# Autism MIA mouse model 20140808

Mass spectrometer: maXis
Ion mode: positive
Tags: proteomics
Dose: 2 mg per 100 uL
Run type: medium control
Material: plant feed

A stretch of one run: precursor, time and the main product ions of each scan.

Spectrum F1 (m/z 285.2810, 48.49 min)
(90.876 26)
(97.065 26)
(105.942 25)
(185.153 30)
(202.199 26)
(206.910 25)
(210.897 34)
(215.892 28)
(216.938 26)
(220.200 37)
(221.921 32)
(226.942 32)
(228.902 26)
(230.935 41)
(231.931 28)
(234.951 44)
(236.913 62)
(237.933 28)
(242.016 28)
(244.937 68)
(246.888 26)
(251.915 41)
(252.084 26)
(259.932 31)
(260.914 100)
(260.985 30)
(261.916 44)
(268.923 28)
(269.918 88)
(270.911 30)
(274.935 32)
(276.951 28)
(278.926 40)
(278.970 29)
(280.930 28)
(285.280 96)

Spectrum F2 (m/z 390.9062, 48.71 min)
(149.022 68)
(257.916 41)
(289.888 36)
(295.858 39)
(310.885 39)
(312.170 37)
(313.204 36)
(314.853 36)
(320.892 42)
(326.334 41)
(326.859 36)
(330.356 42)
(333.360 36)
(341.893 36)
(342.265 37)
(346.036 80)
(346.895 61)
(348.893 100)
(350.856 39)
(351.854 37)
(353.157 42)
(354.880 58)
(356.084 36)
(356.206 39)
(357.202 42)
(358.884 39)
(360.906 45)
(362.876 48)
(363.970 36)
(368.893 39)
(369.110 44)
(369.850 42)
(370.334 38)
(371.215 37)
(379.391 36)
(380.349 39)

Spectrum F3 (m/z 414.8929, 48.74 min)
(268.897 51)
(284.170 59)
(284.874 100)
(287.347 53)
(290.854 62)
(315.831 45)
(319.831 61)
(327.348 52)
(331.007 46)
(334.403 55)
(336.877 48)
(338.961 55)
(339.390 46)
(339.877 58)
(343.882 75)
(347.332 66)
(348.863 49)
(353.381 46)
(360.876 53)
(362.188 51)
(364.323 54)
(365.352 49)
(365.875 56)
(367.027 57)
(368.878 94)
(371.872 47)
(372.016 45)
(372.911 50)
(378.160 53)
(379.875 50)
(380.182 67)
(380.380 45)
(382.337 47)
(392.197 45)
(396.878 74)
(399.835 51)

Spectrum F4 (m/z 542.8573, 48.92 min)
(168.978 25)
(176.005 26)
(329.377 25)
(369.863 22)
(409.807 27)
(413.811 20)
(422.446 23)
(424.476 21)
(428.852 34)
(429.275 22)
(442.768 23)
(443.325 26)
(444.817 20)
(446.866 26)
(451.297 22)
(454.972 27)
(466.819 31)
(469.920 23)
(476.184 32)
(480.482 26)
(480.974 39)
(482.904 21)
(496.819 22)
(498.490 61)
(498.985 36)
(499.493 23)
(500.808 22)
(503.937 23)
(504.272 26)
(507.495 100)
(507.994 34)
(509.999 39)
(510.509 24)
(511.993 23)
(512.790 26)
(518.995 22)

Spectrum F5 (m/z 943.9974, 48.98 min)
(404.434 2)
(665.215 13)
(699.498 22)
(747.316 10)
(770.956 6)
(772.631 4)
(812.648 12)
(846.642 18)
(852.671 3)
(854.664 9)
(858.972 12)
(883.600 11)
(890.062 15)
(913.631 7)
(938.513 8)
(943.998 100)

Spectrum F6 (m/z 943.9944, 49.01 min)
(526.770 10)
(568.845 9)
(651.798 21)
(716.657 12)
(721.040 15)
(721.948 12)
(775.963 17)
(814.799 3)
(828.682 12)
(829.587 6)
(835.130 11)
(838.536 20)
(851.952 8)
(867.113 16)
(872.621 7)
(874.561 9)
(891.589 7)
(897.067 16)
(914.107 16)
(932.473 8)
(943.991 100)

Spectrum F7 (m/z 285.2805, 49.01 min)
(103.077 27)
(135.046 28)
(135.122 25)
(143.106 24)
(149.134 23)
(149.834 24)
(168.919 29)
(197.088 28)
(215.885 25)
(222.918 26)
(225.898 31)
(233.965 26)
(234.901 25)
(236.904 25)
(239.935 28)
(240.888 28)
(243.240 23)
(244.938 91)
(245.898 24)
(247.251 26)
(247.937 24)
(251.903 59)
(251.987 36)
(252.907 33)
(254.916 28)
(260.911 30)
(261.910 40)
(262.938 29)
(263.909 31)
(269.915 56)
(270.915 30)
(271.916 27)
(272.916 28)
(278.897 30)
(278.927 29)
(285.277 100)

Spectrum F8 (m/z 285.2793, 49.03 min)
(135.951 28)
(158.905 30)
(160.923 37)
(167.140 33)
(178.930 27)
(179.940 27)
(182.935 28)
(187.897 33)
(191.188 37)
(194.908 35)
(198.929 29)
(200.943 27)
(201.892 27)
(216.945 27)
(218.939 28)
(230.927 27)
(232.859 25)
(232.932 38)
(233.904 25)
(237.924 28)
(239.092 27)
(242.304 31)
(242.939 25)
(243.923 28)
(244.935 27)
(251.906 43)
(255.908 28)
(260.911 57)
(261.920 31)
(262.907 29)
(264.904 28)
(269.923 45)
(270.917 29)
(271.910 31)
(274.939 39)
(285.277 100)

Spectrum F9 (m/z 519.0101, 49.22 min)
(141.167 37)
(241.258 52)
(254.887 38)
(268.160 41)
(299.248 39)
(299.977 52)
(316.868 37)
(379.825 38)
(387.265 40)
(399.358 46)
(416.815 49)
(419.846 37)
(420.873 60)
(425.009 52)
(425.316 50)
(440.128 58)
(443.334 47)
(443.816 50)
(450.824 57)
(450.904 55)
(453.302 38)
(460.790 37)
(466.206 42)
(476.754 45)
(478.326 45)
(480.471 46)
(481.821 57)
(498.492 100)
(498.816 45)
(498.994 48)
(500.866 48)
(502.795 40)
(504.813 50)
(507.494 52)
(508.511 38)
(516.851 43)

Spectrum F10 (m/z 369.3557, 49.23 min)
(98.110 43)
(119.088 33)
(134.942 29)
(147.127 33)
(161.129 28)
(166.054 30)
(187.150 36)
(203.954 37)
(230.932 34)
(242.883 37)
(265.937 37)
(268.904 40)
(272.901 31)
(273.943 29)
(280.727 33)
(282.890 49)
(283.355 36)
(289.895 36)
(299.900 41)
(307.848 43)
(308.872 51)
(316.925 34)
(318.852 32)
(318.886 33)
(319.852 33)
(329.894 29)
(330.930 32)
(344.864 39)
(347.387 30)
(348.868 31)
(354.890 100)
(355.220 31)
(356.349 35)
(359.874 39)
(361.273 36)
(369.358 33)

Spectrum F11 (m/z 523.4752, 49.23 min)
(196.956 30)
(242.929 38)
(256.967 30)
(257.083 26)
(257.262 34)
(290.898 26)
(303.831 47)
(358.865 33)
(384.811 25)
(385.861 34)
(400.898 31)
(402.792 31)
(411.783 27)
(430.888 31)
(442.476 36)
(444.482 40)
(445.804 46)
(450.849 28)
(463.004 25)
(465.279 31)
(469.778 45)
(476.488 34)
(479.278 42)
(482.849 31)
(487.821 34)
(495.769 31)
(497.821 31)
(498.488 100)
(498.980 34)
(503.112 30)
(507.505 42)
(507.601 36)
(508.004 29)
(510.801 31)
(519.029 39)
(521.453 45)

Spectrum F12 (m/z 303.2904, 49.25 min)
(173.916 24)
(193.867 21)
(194.070 16)
(206.904 27)
(209.876 19)
(209.896 14)
(210.938 16)
(214.911 21)
(225.888 17)
(227.883 57)
(233.059 18)
(238.891 24)
(242.909 20)
(245.896 36)
(246.892 38)
(249.153 18)
(249.935 19)
(250.933 14)
(251.952 21)
(255.899 19)
(259.913 25)
(262.140 13)
(262.916 22)
(263.905 100)
(264.008 14)
(264.916 17)
(266.947 18)
(268.936 16)
(271.935 17)
(281.033 21)
(281.915 32)
(282.914 13)
(286.919 27)
(287.232 24)
(290.918 15)
(292.925 23)
